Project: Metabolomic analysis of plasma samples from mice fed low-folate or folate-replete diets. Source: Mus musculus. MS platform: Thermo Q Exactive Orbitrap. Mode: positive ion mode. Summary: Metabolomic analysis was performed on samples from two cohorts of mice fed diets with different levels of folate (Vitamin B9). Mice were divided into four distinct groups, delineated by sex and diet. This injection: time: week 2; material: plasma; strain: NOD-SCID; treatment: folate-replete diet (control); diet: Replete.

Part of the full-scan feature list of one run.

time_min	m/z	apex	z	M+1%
6.42	87.063	1.7e5	-	-
6.42	421.200	1.3e5	-	-
6.42	90.177	1.3e5	-	-
6.42	92.732	1.3e5	-	-
6.44	142.065	7.6e5	-	-
6.44	121.966	3.9e5	-	-
6.44	820.266	3.8e5	-	-
6.44	732.553	3.4e5	1	68
6.44	763.593	3.4e5	-	-
6.44	250.064	2.1e5	-	-
6.44	800.615	2.0e5	-	-
6.44	74.023	2.0e5	-	-
6.44	815.632	1.9e5	-	-
6.44	157.079	1.5e5	-	-
6.44	89.618	1.5e5	-	-
6.44	166.053	1.4e5	-	-
6.44	87.287	1.3e5	-	-
6.46	188.139	6.2e5	-	-
6.46	206.095	5.9e5	-	-
6.46	115.054	5.2e5	-	-
6.46	84.508	4.4e5	-	-
6.46	150.053	4.0e5	-	-
6.46	416.184	4.0e5	-	-
6.46	205.175	2.8e5	-	-
6.46	176.128	2.4e5	-	-
6.46	773.587	1.9e5	-	-
6.46	158.076	1.5e5	-	-
6.46	114.066	1.0e5	-	-
6.48	877.767	7.7e5	-	-
6.48	228.082	7.4e5	-	-
6.48	896.780	4.8e5	-	-
6.48	188.082	4.3e5	-	-
6.48	188.084	2.5e5	-	-
6.48	87.175	2.0e5	-	-
6.48	587.307	1.4e5	-	-
6.48	416.028	1.3e5	-	-
6.48	123.040	9.8e4	-	-
6.50	155.045	7.9e5	-	-
6.50	212.085	6.4e5	-	-
6.50	244.056	2.2e5	-	-
6.50	171.077	1.7e5	-	-
6.50	140.118	1.6e5	-	-
6.50	81.045	1.5e5	-	-
6.50	272.150	1.4e5	-	-
6.50	172.153	1.4e5	-	-
6.50	460.149	1.3e5	-	-
6.50	87.044	1.1e5	-	-
6.50	150.077	9.9e4	-	-
6.52	249.061	9.6e5	-	-
6.52	188.004	5.1e5	-	-
6.52	312.111	3.9e5	-	-
6.52	752.804	3.8e5	-	-
6.52	212.015	3.3e5	-	-
6.52	208.154	1.4e5	-	-
6.52	203.139	1.3e5	-	-
6.52	297.160	8.1e4	-	-
6.52	151.087	7.9e4	-	-
6.54	207.104	3.4e5	-	-
6.54	621.063	2.9e5	-	-
6.54	212.081	2.4e5	-	-
6.54	757.397	2.3e5	-	-
6.54	318.125	2.1e5	-	-
6.54	187.108	1.5e5	-	-
6.55	282.119	8.6e5	-	-
6.55	410.105	2.3e5	-	-
6.55	432.087	1.3e5	-	-
6.55	167.082	1.3e5	-	-
6.55	843.404	1.3e5	-	-
6.57	212.109	2.8e5	-	-
6.57	214.144	2.0e5	-	-
6.57	334.093	2.0e5	-	-
6.57	158.081	1.5e5	-	-
6.57	217.107	1.3e5	-	-
6.57	744.552	1.2e5	-	-
6.57	189.149	1.1e5	-	-
6.57	768.585	1.1e5	-	-
6.57	215.103	1.1e5	-	-
6.57	830.568	9.9e4	-	-
6.57	208.191	9.8e4	-	-
6.57	198.113	8.3e4	-	-
6.59	878.437	6.7e5	-	-
6.59	257.150	2.5e5	-	-
6.59	370.355	1.6e5	-	-
6.59	199.169	1.0e5	-	-
6.61	95.060	9.1e5	-	-
6.61	212.085	6.9e5	-	-
6.61	218.175	2.1e5	-	-
6.61	207.104	1.1e5	-	-
6.61	245.150	9.6e4	-	-
6.63	186.124	3.2e5	-	-
6.63	212.176	2.9e5	-	-
6.63	423.183	2.5e5	-	-
6.63	109.101	2.2e5	-	-
6.63	80.049	8.9e4	-	-
6.65	878.270	8.4e5	-	-
6.65	196.072	6.5e5	-	-
6.65	126.055	2.0e5	-	-
6.65	488.182	1.9e5	-	-
6.65	840.398	1.9e5	-	-
6.65	212.112	1.5e5	-	-
6.65	190.098	1.4e5	-	-
6.65	173.137	9.1e4	-	-
6.67	497.134	4.6e5	1	27
6.67	144.066	3.0e5	-	-
6.67	186.076	2.8e5	-	-
6.67	752.516	2.1e5	-	-
6.67	231.124	2.0e5	-	-
6.67	92.045	1.2e5	-	-
6.67	312.120	1.1e5	-	-
6.67	434.334	1.0e5	-	-
6.67	146.081	9.7e4	-	-
6.69	239.139	7.6e5	-	-
6.69	455.180	5.6e5	1	16
6.69	204.087	4.2e5	-	-
6.69	172.060	4.1e5	-	-
6.69	842.401	2.5e5	-	-
6.69	199.064	2.5e5	-	-
6.69	130.061	2.4e5	-	-
6.69	752.660	1.9e5	-	-
6.69	752.947	1.9e5	-	-
6.69	87.175	1.4e5	-	-
6.69	226.180	1.1e5	-	-
6.69	615.729	1.0e5	-	-
6.69	237.196	1.0e5	-	-
6.69	394.189	7.9e4	-	-
6.71	487.178	8.0e5	-	-
6.71	878.605	4.8e5	-	-
6.71	365.207	3.2e5	-	-
6.71	125.107	1.9e5	-	-
6.71	190.108	1.3e5	-	-
6.71	841.402	1.2e5	-	-
6.71	100.112	9.8e4	-	-
6.71	128.082	8.3e4	-	-
6.71	702.561	8.0e4	-	-
6.73	266.075	8.0e5	-	-
6.73	211.069	4.6e5	-	-
6.73	322.847	1.9e5	-	-
6.73	222.097	1.6e5	-	-
6.75	877.936	8.4e5	-	-
6.75	322.187	8.3e5	1	18
6.75	212.086	6.3e5	-	-
6.75	194.085	5.6e5	-	-
6.75	168.069	4.5e5	-	-
6.75	228.134	3.4e5	-	-
6.75	519.116	2.9e5	-	-
6.75	342.118	1.5e5	-	-
6.75	182.067	1.4e5	-	-
6.75	161.092	1.3e5	-	-
6.75	318.191	1.2e5	-	-
6.75	154.044	9.9e4	-	-
6.77	90.091	7.0e5	-	-
6.77	150.113	3.3e5	-	-
6.77	139.043	2.2e5	-	-
6.77	113.107	1.8e5	-	-
6.77	185.077	7.9e4	-	-
6.79	119.016	6.8e5	-	-
6.79	140.047	3.1e5	-	-
6.79	134.081	2.4e5	-	-
6.79	192.131	1.3e5	-	-
6.79	143.082	1.3e5	-	-
6.79	87.063	9.3e4	-	-
6.81	769.158	9.5e5	-	-
6.81	198.087	8.4e5	-	-
6.81	291.031	6.1e5	-	-
6.81	172.116	3.8e5	-	-
6.81	244.079	3.7e5	-	-
6.81	84.508	3.6e5	-	-
6.81	145.986	3.3e5	-	-
6.81	87.511	2.4e5	-	-
6.81	315.166	2.3e5	-	-
6.81	176.092	1.8e5	-	-
6.81	327.116	1.5e5	-	-
6.81	261.121	1.5e5	-	-
6.81	841.067	1.4e5	-	-
6.81	369.008	1.4e5	-	-
6.81	256.129	1.3e5	-	-
6.81	136.043	1.2e5	-	-
6.81	422.184	1.2e5	-	-
6.81	170.970	1.1e5	-	-
6.81	165.088	1.1e5	-	-
6.81	136.062	1.0e5	-	-
6.81	92.732	8.0e4	-	-
6.83	877.603	3.6e5	-	-
6.83	310.130	2.5e5	-	-
6.83	878.771	2.4e5	-	-
6.83	134.060	2.0e5	-	-
6.83	290.035	1.9e5	-	-
6.83	353.160	1.7e5	-	-
6.83	838.628	1.7e5	-	-
6.83	762.241	1.6e5	-	-
6.83	87.175	1.4e5	-	-
6.83	615.127	1.4e5	-	-
6.83	240.142	1.1e5	-	-
6.83	212.128	1.0e5	-	-
6.83	101.071	9.8e4	-	-
6.83	87.623	8.1e4	-	-
6.85	354.156	7.3e5	-	-
6.85	140.047	7.2e5	-	-
6.85	359.112	3.1e5	-	-
6.85	367.150	2.3e5	-	-
6.85	224.113	1.5e5	-	-
6.85	227.064	1.1e5	-	-
6.85	168.066	1.1e5	-	-
6.85	199.169	1.0e5	-	-
6.85	245.150	9.3e4	-	-
6.85	746.568	8.8e4	-	-
6.85	796.524	8.4e4	-	-
6.87	118.123	1.0e6	-	-
6.87	286.076	8.8e5	-	-
6.87	306.138	3.0e5	-	-
6.87	93.045	2.4e5	-	-
6.87	285.080	2.3e5	-	-
6.87	86.951	1.8e5	-	-
6.87	152.082	1.7e5	-	-
6.87	761.990	1.7e5	-	-
6.87	241.999	1.6e5	-	-
6.87	160.097	1.5e5	-	-
6.87	364.053	1.5e5	-	-
6.87	805.554	1.4e5	-	-
6.87	205.138	1.1e5	-	-
6.87	154.086	1.1e5	-	-
6.87	149.060	1.1e5	-	-
6.87	243.997	1.0e5	-	-
6.87	227.139	9.6e4	-	-
6.87	173.137	9.1e4	-	-
6.89	280.139	7.3e5	-	-
6.89	114.055	6.4e5	-	-
6.89	236.073	3.4e5	-	-
6.89	302.121	2.9e5	-	-
6.89	405.199	2.3e5	-	-
6.89	129.066	1.8e5	-	-
6.89	326.844	1.5e5	-	-
6.89	525.375	1.4e5	-	-
6.89	251.054	1.3e5	-	-
6.89	830.565	1.0e5	-	-
6.91	87.511	2.1e5	-	-
6.91	193.095	1.5e5	-	-
6.91	856.581	1.4e5	-	-
6.91	217.068	1.4e5	-	-
6.91	883.455	1.4e5	3	133
6.91	180.077	1.3e5	-	-
6.91	157.097	1.0e5	-	-
6.91	247.129	1.0e5	-	-
6.91	439.211	9.9e4	-	-
6.93	871.276	7.6e5	-	-
6.93	201.087	4.7e5	-	-
6.93	194.118	3.8e5	-	-
6.93	188.128	3.4e5	-	-
6.93	218.114	2.9e5	-	-
6.93	618.181	2.1e5	-	-
6.93	774.654	1.8e5	-	-
6.93	139.061	1.3e5	-	-
6.93	985.143	1.1e5	-	-
6.93	217.107	9.2e4	-	-
6.93	801.618	8.8e4	-	-
6.93	205.118	7.4e4	-	-
6.95	768.656	7.1e5	-	-
6.95	74.024	5.4e5	-	-
6.95	729.368	3.4e5	2	73
6.95	159.077	3.4e5	-	-
6.95	129.105	1.2e5	-	-
6.95	180.102	9.4e4	-	-
6.97	240.095	3.9e5	-	-
6.97	324.845	2.4e5	-	-
6.97	245.077	2.1e5	-	-
6.97	855.271	2.1e5	-	-
6.97	209.056	2.1e5	-	-
6.97	163.133	1.4e5	-	-
6.97	146.081	1.2e5	-	-
6.97	128.071	1.2e5	-	-
6.99	187.058	7.6e5	-	-
6.99	188.103	3.3e5	-	-
6.99	774.402	1.7e5	-	-
6.99	128.954	1.6e5	-	-
6.99	190.050	1.2e5	-	-
6.99	87.175	1.1e5	-	-
6.99	168.077	1.0e5	-	-
6.99	228.123	8.1e4	-	-
7.01	111.055	4.0e5	-	-
7.01	212.081	2.2e5	-	-
7.01	182.102	1.7e5	-	-
7.01	212.113	1.2e5	-	-
7.01	289.041	1.1e5	-	-
7.01	210.899	8.8e4	-	-
7.03	761.866	2.0e5	2	98
7.03	905.592	1.3e5	-	-
7.03	868.273	1.2e5	-	-
7.03	232.118	1.2e5	-	-
7.03	297.144	8.2e4	-	-
7.03	96.760	8.0e4	-	-
7.05	166.072	5.8e5	-	-
7.05	769.658	3.8e5	-	-
7.05	730.370	1.3e5	-	-
7.05	170.056	1.2e5	-	-
7.05	89.618	1.1e5	-	-
7.05	96.744	8.9e4	-	-
7.07	769.408	8.7e5	-	-
7.07	217.155	7.2e5	-	-
7.07	870.273	4.4e5	-	-
7.07	769.909	2.2e5	-	-
7.07	378.085	1.5e5	-	-
7.07	657.202	7.5e4	-	-
7.09	212.087	5.8e5	-	-
7.09	129.102	4.2e5	-	-
7.09	615.127	1.1e5	-	-
7.09	288.203	1.0e5	-	-
7.11	84.081	4.5e5	-	-
7.11	87.511	2.1e5	-	-
7.11	87.175	1.4e5	-	-
7.11	341.174	1.1e5	-	-
7.11	156.138	9.4e4	-	-
7.12	878.936	2.1e5	-	-
7.12	184.108	1.6e5	-	-
7.12	198.113	1.4e5	-	-
7.12	770.160	1.3e5	-	-
7.14	118.081	6.1e5	-	-
7.14	175.090	9.3e4	-	-
7.14	768.552	7.7e4	-	-
7.16	283.126	5.8e5	-	-
7.16	262.091	5.0e5	-	-
7.16	257.074	4.5e5	-	-
7.16	985.142	3.6e5	-	-
7.16	178.107	3.3e5	-	-
7.16	781.629	2.9e5	-	-
7.16	985.308	2.8e5	-	-
7.16	866.773	2.2e5	3	106
7.16	90.066	1.6e5	-	-
7.16	84.620	1.6e5	-	-
7.16	835.217	1.6e5	-	-
7.16	877.602	1.5e5	-	-
7.16	352.171	1.3e5	-	-
7.16	273.048	1.3e5	-	-
7.16	370.355	1.1e5	-	-
7.16	249.185	9.5e4	-	-
7.18	617.179	8.5e5	-	-
7.18	733.255	6.2e5	1	58
7.18	86.951	1.7e5	-	-
7.18	207.019	1.3e5	-	-
7.18	89.618	1.1e5	-	-
7.20	910.934	1.0e6	-	-
7.20	159.113	6.0e5	-	-
7.20	96.081	4.6e5	-	-
7.20	500.297	4.0e5	-	-
7.20	221.035	2.4e5	-	-
7.20	73.078	2.0e5	-	-
7.20	171.090	1.9e5	-	-
7.20	844.693	1.9e5	-	-
7.20	317.111	1.7e5	-	-
7.20	109.076	1.2e5	-	-
7.22	187.108	3.3e5	-	-
7.22	72.083	2.8e5	-	-
7.22	876.663	2.5e5	3	134
7.22	374.213	2.1e5	-	-
7.22	72.097	1.6e5	-	-
7.22	362.138	1.6e5	-	-
7.22	76.088	1.5e5	-	-
7.22	244.118	1.4e5	-	-
7.22	421.200	1.4e5	-	-
7.22	87.175	1.3e5	-	-
7.22	801.618	1.2e5	-	-
7.22	762.240	1.1e5	-	-
7.22	190.108	1.0e5	-	-
7.22	422.184	1.0e5	-	-
7.22	92.732	8.1e4	-	-
7.22	783.512	8.0e4	-	-
7.24	118.083	9.5e5	-	-
7.24	162.050	4.8e5	-	-
7.24	123.097	4.2e5	-	-
7.24	80.049	2.7e5	-	-
7.24	118.093	2.4e5	-	-
7.24	176.128	1.9e5	-	-
7.24	249.127	1.9e5	-	-
7.24	252.049	1.6e5	-	-
7.24	373.138	1.2e5	-	-
7.24	217.107	1.1e5	-	-
7.24	228.123	1.1e5	-	-
7.24	97.030	8.5e4	-	-
7.24	112.050	8.5e4	-	-
7.26	764.369	7.4e5	-	-
7.26	834.817	6.8e5	-	-
7.26	911.435	5.2e5	-	-
7.26	118.052	5.1e5	-	-
7.26	764.495	4.7e5	-	-
7.26	911.686	3.6e5	-	-
7.26	854.554	3.3e5	-	-
7.26	985.642	2.9e5	-	-
7.26	144.102	2.1e5	-	-
7.26	212.015	2.0e5	-	-
7.26	356.218	1.9e5	-	-
7.26	118.072	1.2e5	-	-
7.26	501.300	1.2e5	-	-
7.26	251.054	1.1e5	-	-
7.28	927.907	4.1e5	-	-
7.28	227.139	3.9e5	-	-
7.28	835.017	3.7e5	-	-
7.28	876.773	3.0e5	-	-
7.28	781.406	1.7e5	-	-
7.28	192.074	1.5e5	-	-
7.28	118.101	1.3e5	-	-
7.28	894.006	9.4e4	-	-
